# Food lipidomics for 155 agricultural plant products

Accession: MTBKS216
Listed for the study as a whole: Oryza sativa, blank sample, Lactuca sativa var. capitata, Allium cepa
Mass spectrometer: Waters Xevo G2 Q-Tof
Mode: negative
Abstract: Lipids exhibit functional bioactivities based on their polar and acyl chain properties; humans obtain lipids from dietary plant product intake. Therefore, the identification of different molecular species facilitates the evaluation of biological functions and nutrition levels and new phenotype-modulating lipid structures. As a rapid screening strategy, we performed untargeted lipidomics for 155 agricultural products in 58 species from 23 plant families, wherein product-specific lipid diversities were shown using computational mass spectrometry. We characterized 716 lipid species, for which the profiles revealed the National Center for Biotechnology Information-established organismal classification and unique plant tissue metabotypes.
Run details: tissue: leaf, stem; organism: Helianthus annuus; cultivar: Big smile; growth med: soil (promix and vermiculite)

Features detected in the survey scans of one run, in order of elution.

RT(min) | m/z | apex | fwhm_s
9.79 | 691.438 | 3.1e2 | 3
9.79 | 939.538 | 2.6e2 | 2
9.80 | 697.481 | 7.0e2 | 2
9.80 | 144.881 | 3.9e2 | 1
9.80 | 320.719 | 2.6e2 | 2
9.80 | 123.056 | 1.8e2 | 1
9.80 | 674.481 | 2.7e2 | 2
9.81 | 1003.836 | 5.5e2 | 1
9.81 | 816.374 | 4.4e2 | 2
9.81 | 137.035 | 1.9e2 | 1
9.81 | 673.476 | 3.2e2 | 3
9.81 | 793.433 | 1.6e2 | 2
9.82 | 937.524 | 3.4e2 | 3
9.82 | 101.933 | 3.3e2 | 2
9.82 | 197.810 | 2.5e2 | 3
9.82 | 763.445 | 2.0e2 | 2
9.82 | 1002.835 | 2.0e2 | 3
9.83 | 1003.839 | 7.0e2 | 1
9.83 | 1472.946 | 2.3e2 | 2
9.83 | 734.433 | 2.7e2 | 1
9.84 | 951.492 | 1.9e2 | 1
9.85 | 672.457 | 6.3e2 | 2
9.85 | 691.439 | 6.5e2 | 1
9.85 | 144.880 | 3.0e2 | 2
9.85 | 485.282 | 1.9e2 | 2
9.85 | 125.039 | 1.6e2 | 2
9.85 | 109.040 | 5.1e2 | 2
9.85 | 123.058 | 4.7e2 | 1
9.86 | 320.715 | 3.7e2 | 4
9.86 | 322.709 | 3.4e2 | 2
9.86 | 691.428 | 2.4e2 | 2
9.86 | 699.480 | 2.1e2 | 2
9.86 | 139.012 | 1.8e2 | 2
9.86 | 195.813 | 2.3e2 | 3
9.87 | 180.842 | 7.5e2 | 11
9.87 | 938.536 | 1.6e2 | 2
9.88 | 694.451 | 4.4e2 | 3
9.88 | 673.468 | 5.2e2 | 1
9.88 | 696.474 | 4.7e2 | 1
9.88 | 763.454 | 1.6e2 | 2
9.89 | 124.057 | 3.2e2 | 1
9.89 | 144.881 | 4.2e2 | 1
9.90 | 672.470 | 7.2e2 | 2
9.90 | 698.489 | 1.7e2 | 3
9.90 | 734.449 | 1.7e2 | 2
9.90 | 937.549 | 3.4e2 | 3
9.90 | 937.514 | 3.2e2 | 3
9.90 | 245.948 | 1.6e2 | 2
9.91 | 106.041 | 3.1e2 | 2
9.91 | 136.056 | 2.8e2 | 1
9.91 | 324.715 | 1.6e2 | 1
9.91 | 754.423 | 1.7e2 | 7
9.92 | 669.447 | 6.1e2 | 3
9.92 | 187.944 | 2.5e2 | 2
9.92 | 142.883 | 2.5e2 | 3
9.92 | 130.040 | 2.7e2 | 1
9.92 | 672.460 | 6.7e2 | 1
9.92 | 696.468 | 5.3e2 | 3
9.92 | 121.040 | 4.4e2 | 2
9.92 | 322.718 | 2.3e2 | 5
9.92 | 698.476 | 1.8e2 | 2
9.93 | 195.815 | 2.3e2 | 2
9.93 | 758.461 | 2.0e2 | 2
9.93 | 694.444 | 5.4e2 | 3
9.93 | 146.964 | 2.0e2 | 4
9.93 | 219.848 | 1.9e2 | 1
9.93 | 159.977 | 1.6e2 | 2
9.94 | 734.456 | 1.7e2 | 2
9.95 | 109.043 | 7.2e2 | 1
9.95 | 673.468 | 4.7e2 | 4
9.95 | 101.931 | 2.2e2 | 2
9.97 | 756.454 | 3.6e2 | 2
9.97 | 123.053 | 2.8e2 | 1
9.97 | 937.513 | 3.1e2 | 1
9.98 | 670.453 | 5.5e2 | 5
9.99 | 672.468 | 6.6e2 | 6
10.00 | 694.449 | 5.2e2 | 3
10.00 | 699.496 | 2.9e2 | 1
10.01 | 697.475 | 6.9e2 | 8
10.01 | 691.427 | 3.5e2 | 6
10.01 | 142.885 | 2.9e2 | 1
10.01 | 756.446 | 2.3e2 | 2
10.01 | 127.050 | 1.7e2 | 3
10.01 | 197.809 | 1.6e2 | 2
10.02 | 698.477 | 2.0e2 | 2
10.03 | 758.463 | 1.9e2 | 2
10.03 | 669.445 | 6.6e2 | 4
10.03 | 157.932 | 1.6e2 | 2
10.04 | 106.042 | 2.7e2 | 2
10.05 | 672.458 | 6.2e2 | 2
10.05 | 127.053 | 2.9e2 | 1
10.05 | 699.500 | 2.6e2 | 1
10.06 | 142.885 | 1.9e2 | 1
10.06 | 134.039 | 1.9e2 | 1
10.06 | 732.431 | 1.6e2 | 3
10.06 | 219.849 | 1.8e2 | 1
10.07 | 146.966 | 1.7e2 | 4
10.07 | 144.882 | 4.1e2 | 8
10.07 | 320.715 | 3.1e2 | 4
10.07 | 123.057 | 2.2e2 | 2
10.09 | 674.481 | 2.8e2 | 2
10.10 | 670.458 | 3.4e2 | 3
10.10 | 691.434 | 3.3e2 | 3
10.11 | 134.037 | 2.1e2 | 2
10.11 | 219.847 | 2.0e2 | 2
10.11 | 729.428 | 2.2e2 | 2
10.11 | 187.942 | 2.1e2 | 4
10.11 | 692.447 | 1.9e2 | 2
10.12 | 322.712 | 6.4e2 | 2
10.12 | 106.040 | 2.1e2 | 4
10.12 | 139.008 | 2.1e2 | 3
10.13 | 197.805 | 1.6e2 | 2
10.13 | 698.483 | 2.0e2 | 6
10.13 | 792.396 | 1.6e2 | 2
10.13 | 696.460 | 6.9e2 | 3
10.13 | 691.421 | 3.0e2 | 3
10.14 | 734.451 | 1.7e2 | 2
10.14 | 136.048 | 1.6e2 | 4
10.14 | 937.535 | 3.6e2 | 3
10.15 | 320.722 | 2.4e2 | 1
10.15 | 670.446 | 2.4e2 | 2
10.16 | 694.451 | 5.4e2 | 4
10.16 | 673.483 | 3.0e2 | 2
10.16 | 734.464 | 2.4e2 | 1
10.16 | 197.811 | 1.9e2 | 2
10.17 | 180.842 | 5.3e2 | 4
10.17 | 106.046 | 2.4e2 | 1
10.17 | 937.517 | 3.0e2 | 1
10.18 | 219.841 | 5.0e2 | 2
10.18 | 938.541 | 3.2e2 | 2
10.18 | 700.499 | 1.6e2 | 1
10.18 | 322.721 | 3.5e2 | 1
10.19 | 180.839 | 6.8e2 | 3
10.20 | 754.434 | 2.4e2 | 2
10.21 | 320.717 | 2.2e2 | 6
10.21 | 756.431 | 1.8e2 | 2
10.21 | 123.055 | 3.1e2 | 2
10.21 | 870.622 | 2.2e2 | 2
10.21 | 101.933 | 1.6e2 | 1
10.21 | 182.840 | 1.6e2 | 2
10.21 | 142.879 | 2.1e2 | 2
10.22 | 697.473 | 7.2e2 | 1
10.22 | 698.492 | 3.3e2 | 2
10.22 | 938.528 | 3.0e2 | 3
10.22 | 106.044 | 2.5e2 | 1
10.22 | 432.624 | 2.1e2 | 2
10.23 | 124.051 | 1.6e2 | 2
10.23 | 109.042 | 5.7e2 | 2
10.23 | 142.885 | 4.5e2 | 1
10.23 | 732.430 | 1.9e2 | 2
10.23 | 939.533 | 2.0e2 | 2
10.24 | 144.876 | 2.1e2 | 3
10.24 | 734.451 | 1.8e2 | 2
10.24 | 180.841 | 6.6e2 | 2
10.24 | 106.043 | 2.5e2 | 1
10.24 | 231.932 | 2.1e2 | 2
10.25 | 127.052 | 2.2e2 | 1
10.25 | 144.888 | 2.1e2 | 2
10.25 | 138.027 | 1.7e2 | 3
10.26 | 101.935 | 2.6e2 | 1
10.26 | 134.038 | 2.3e2 | 2
10.26 | 756.448 | 2.3e2 | 3
10.27 | 195.811 | 2.0e2 | 2
10.27 | 698.479 | 2.0e2 | 5
10.27 | 159.980 | 1.8e2 | 1
10.27 | 699.469 | 4.0e2 | 1
10.27 | 769.411 | 1.9e2 | 4
10.28 | 197.806 | 1.9e2 | 4
10.28 | 937.532 | 3.1e2 | 1
10.29 | 245.948 | 1.9e2 | 1
10.29 | 142.879 | 2.6e2 | 1
10.29 | 148.051 | 2.3e2 | 2
10.30 | 121.041 | 3.8e2 | 2
10.30 | 226.897 | 1.8e2 | 1
10.30 | 109.041 | 6.9e2 | 8
10.31 | 758.456 | 2.0e2 | 2
10.31 | 672.475 | 6.5e2 | 2
10.31 | 691.435 | 4.1e2 | 4
10.31 | 127.053 | 1.9e2 | 3
10.32 | 699.501 | 1.7e2 | 2
10.32 | 670.451 | 3.5e2 | 8
10.33 | 142.882 | 2.4e2 | 1
10.33 | 119.949 | 1.6e2 | 3
10.33 | 696.467 | 6.0e2 | 7
10.33 | 195.812 | 1.9e2 | 3
10.33 | 130.043 | 1.6e2 | 2
10.34 | 673.471 | 2.6e2 | 2
10.34 | 125.036 | 1.6e2 | 1
10.34 | 694.455 | 5.5e2 | 6
10.35 | 697.476 | 5.2e2 | 3
10.35 | 157.933 | 2.0e2 | 4
10.35 | 161.890 | 3.7e2 | 1
10.35 | 937.531 | 3.0e2 | 2
10.35 | 692.421 | 2.2e2 | 4
10.35 | 951.527 | 1.8e2 | 1
10.36 | 197.804 | 1.5e2 | 3
10.36 | 100.935 | 7.0e2 | 4
10.36 | 142.881 | 2.5e2 | 1
10.37 | 127.054 | 2.5e2 | 1
10.37 | 758.447 | 3.4e2 | 2
10.37 | 150.069 | 1.7e2 | 3
10.38 | 148.055 | 2.4e2 | 1
10.38 | 139.006 | 1.8e2 | 1
10.38 | 197.808 | 1.7e2 | 2
10.40 | 696.478 | 5.0e2 | 2
10.40 | 699.488 | 2.6e2 | 2
10.40 | 106.041 | 2.4e2 | 4
10.40 | 322.719 | 2.0e2 | 4
10.41 | 698.480 | 2.8e2 | 1
10.41 | 112.993 | 2.2e2 | 1
10.42 | 696.469 | 5.4e2 | 4
10.42 | 734.470 | 2.5e2 | 3
10.43 | 937.511 | 3.9e2 | 2
10.43 | 146.967 | 2.3e2 | 2
10.44 | 134.034 | 3.2e2 | 1
10.44 | 123.055 | 2.0e2 | 4
10.44 | 197.808 | 2.0e2 | 3
10.44 | 669.452 | 7.2e2 | 4
10.45 | 795.359 | 3.2e2 | 2
10.45 | 781.457 | 1.7e2 | 2
10.45 | 757.439 | 1.6e2 | 1
10.45 | 672.479 | 3.8e2 | 2
10.45 | 219.844 | 2.0e2 | 3
10.46 | 670.448 | 3.3e2 | 5
10.46 | 691.427 | 2.9e2 | 3
10.47 | 144.881 | 3.1e2 | 2
10.47 | 756.441 | 2.6e2 | 4
10.47 | 320.715 | 2.1e2 | 2
10.47 | 101.932 | 1.7e2 | 2
10.47 | 195.811 | 2.8e2 | 2
10.47 | 113.000 | 1.6e2 | 2
10.48 | 697.474 | 6.6e2 | 5
10.48 | 699.491 | 1.9e2 | 4
10.48 | 673.472 | 3.4e2 | 2
10.49 | 187.941 | 2.4e2 | 3
10.49 | 951.510 | 2.2e2 | 4
10.49 | 109.041 | 7.6e2 | 6
10.50 | 130.042 | 2.4e2 | 1
10.50 | 870.613 | 1.6e2 | 1
10.51 | 951.498 | 2.1e2 | 2
10.51 | 134.033 | 1.6e2 | 2
10.51 | 137.009 | 1.6e2 | 2
10.51 | 322.712 | 3.5e2 | 3
10.51 | 157.930 | 1.7e2 | 3
10.52 | 139.004 | 1.8e2 | 2
10.52 | 197.809 | 1.7e2 | 4
10.52 | 952.510 | 2.8e2 | 1
10.52 | 670.440 | 2.3e2 | 2
10.53 | 696.476 | 6.3e2 | 4
10.53 | 231.935 | 1.9e2 | 2
10.53 | 485.281 | 1.7e2 | 4
10.53 | 694.450 | 5.5e2 | 2
10.54 | 136.053 | 1.7e2 | 2
10.54 | 187.940 | 2.4e2 | 4
10.55 | 201.957 | 1.6e2 | 2
10.55 | 938.546 | 2.1e2 | 3
10.56 | 691.441 | 3.5e2 | 1
10.56 | 793.425 | 2.5e2 | 1
10.57 | 109.040 | 7.2e2 | 4
10.57 | 195.812 | 2.2e2 | 5
10.58 | 937.528 | 4.3e2 | 5
10.58 | 134.038 | 1.8e2 | 2
10.58 | 142.882 | 2.4e2 | 6
10.58 | 729.426 | 2.3e2 | 2
10.58 | 320.711 | 2.2e2 | 2
10.58 | 146.968 | 2.3e2 | 3
10.59 | 780.439 | 1.9e2 | 1
10.60 | 197.806 | 2.9e2 | 2
10.60 | 697.485 | 4.4e2 | 7
10.60 | 691.428 | 3.1e2 | 1
10.60 | 106.041 | 2.0e2 | 1
10.60 | 938.548 | 1.9e2 | 2
10.61 | 157.933 | 2.2e2 | 1
10.61 | 735.467 | 1.8e2 | 2
10.62 | 669.456 | 7.3e2 | 4
10.62 | 142.886 | 2.1e2 | 2
10.63 | 148.050 | 3.3e2 | 2
10.63 | 158.974 | 7.5e2 | 5
10.63 | 134.035 | 6.6e2 | 2
10.63 | 485.272 | 3.2e2 | 1
10.63 | 106.042 | 4.0e2 | 1
10.64 | 142.880 | 3.0e2 | 3
10.64 | 157.927 | 2.3e2 | 2
10.64 | 756.446 | 2.6e2 | 2
10.65 | 780.450 | 2.8e2 | 1
10.65 | 699.489 | 2.8e2 | 1
10.65 | 937.522 | 3.9e2 | 2
10.65 | 951.518 | 1.6e2 | 2
10.66 | 180.843 | 6.2e2 | 2
10.66 | 757.457 | 3.0e2 | 1
10.66 | 137.027 | 1.8e2 | 2
10.66 | 158.976 | 7.2e2 | 2
10.66 | 324.716 | 2.0e2 | 3
10.67 | 696.473 | 6.3e2 | 3
10.67 | 669.451 | 6.2e2 | 3
10.67 | 691.447 | 2.7e2 | 2
10.68 | 142.884 | 1.7e2 | 2
10.68 | 197.804 | 2.6e2 | 2
10.68 | 672.463 | 6.6e2 | 6
10.68 | 699.499 | 2.2e2 | 1
10.68 | 939.534 | 1.9e2 | 2
10.69 | 670.446 | 4.0e2 | 1
10.69 | 694.452 | 3.7e2 | 2
10.70 | 696.467 | 6.6e2 | 1
10.70 | 201.954 | 2.7e2 | 1
10.70 | 144.880 | 3.8e2 | 1
10.70 | 699.489 | 3.4e2 | 2
10.71 | 937.517 | 4.3e2 | 1
10.71 | 130.041 | 2.5e2 | 2
10.71 | 113.000 | 1.6e2 | 1
10.71 | 485.283 | 2.5e2 | 2
10.71 | 137.032 | 2.4e2 | 2
10.71 | 231.929 | 2.0e2 | 3
10.71 | 951.521 | 1.9e2 | 1
10.71 | 123.059 | 2.3e2 | 2
10.72 | 160.894 | 1.6e2 | 1
10.73 | 673.481 | 4.2e2 | 3
10.73 | 691.430 | 3.5e2 | 3
10.73 | 739.457 | 2.5e2 | 2
10.73 | 694.460 | 5.3e2 | 2
10.73 | 195.810 | 1.8e2 | 3
10.74 | 696.463 | 4.8e2 | 3
10.74 | 136.051 | 2.7e2 | 2
10.74 | 187.943 | 2.4e2 | 2
10.74 | 734.466 | 1.9e2 | 2
10.75 | 672.473 | 6.3e2 | 3
10.75 | 938.534 | 2.6e2 | 3
10.75 | 158.974 | 7.1e2 | 3
10.75 | 670.444 | 3.0e2 | 2
10.75 | 870.620 | 1.9e2 | 2
10.76 | 697.489 | 4.8e2 | 4
10.76 | 952.509 | 2.3e2 | 5
10.76 | 288.752 | 2.2e2 | 2
10.76 | 110.034 | 1.7e2 | 3
10.77 | 698.483 | 4.2e2 | 1
10.77 | 791.422 | 2.2e2 | 2
10.77 | 109.043 | 3.2e2 | 2
10.77 | 937.543 | 2.9e2 | 4
10.77 | 107.025 | 2.0e2 | 2
10.78 | 322.709 | 2.1e2 | 2
10.78 | 938.535 | 2.8e2 | 2
10.79 | 669.446 | 6.2e2 | 7
10.79 | 158.977 | 5.5e2 | 2
10.79 | 106.039 | 2.1e2 | 3
10.80 | 756.444 | 2.7e2 | 5
10.80 | 672.464 | 5.2e2 | 4
10.81 | 138.026 | 2.5e2 | 1
10.81 | 320.711 | 2.3e2 | 1
10.81 | 187.942 | 1.9e2 | 1
10.82 | 729.419 | 2.4e2 | 1
10.82 | 697.476 | 5.9e2 | 2
10.82 | 732.449 | 1.8e2 | 1
10.83 | 139.011 | 1.9e2 | 1
10.84 | 669.453 | 6.5e2 | 5
10.84 | 101.932 | 2.0e2 | 2
10.84 | 758.472 | 2.2e2 | 4
10.84 | 157.930 | 1.8e2 | 4
10.85 | 130.042 | 3.1e2 | 1
10.86 | 739.440 | 2.6e2 | 1
10.86 | 320.718 | 2.0e2 | 3
10.87 | 320.711 | 3.3e2 | 2
10.87 | 169.875 | 1.7e2 | 2
10.87 | 674.486 | 1.6e2 | 3
10.87 | 672.468 | 6.6e2 | 1
10.87 | 691.440 | 5.2e2 | 7
10.88 | 698.478 | 2.5e2 | 1
10.88 | 952.499 | 2.3e2 | 2
10.89 | 322.718 | 4.0e2 | 1
10.89 | 938.540 | 3.0e2 | 3
10.89 | 791.420 | 2.0e2 | 5
10.90 | 673.473 | 4.5e2 | 3
10.90 | 142.881 | 2.8e2 | 11
10.90 | 148.048 | 2.5e2 | 2
10.90 | 137.006 | 1.9e2 | 2
10.90 | 324.707 | 1.6e2 | 3
10.91 | 672.478 | 6.8e2 | 3
10.91 | 485.274 | 1.8e2 | 2
10.91 | 694.459 | 4.4e2 | 5
10.92 | 146.962 | 1.5e2 | 4
10.93 | 144.880 | 4.0e2 | 1
10.93 | 187.944 | 4.0e2 | 1
10.93 | 758.463 | 3.0e2 | 2
10.93 | 197.809 | 2.3e2 | 2
10.93 | 734.465 | 2.2e2 | 2
10.94 | 157.928 | 1.6e2 | 4
10.94 | 691.428 | 4.4e2 | 2
10.96 | 698.494 | 4.1e2 | 1
10.96 | 951.506 | 2.1e2 | 2
10.96 | 937.528 | 3.8e2 | 2
10.97 | 485.272 | 2.2e2 | 3
10.97 | 139.006 | 2.0e2 | 3
10.97 | 106.038 | 4.1e2 | 1
10.98 | 670.459 | 4.5e2 | 3
10.99 | 124.049 | 3.2e2 | 2
10.99 | 195.816 | 1.6e2 | 2
10.99 | 148.048 | 4.1e2 | 1
10.99 | 320.717 | 3.4e2 | 3
10.99 | 485.286 | 2.0e2 | 2
10.99 | 753.420 | 1.9e2 | 1
11.00 | 180.840 | 7.5e2 | 4
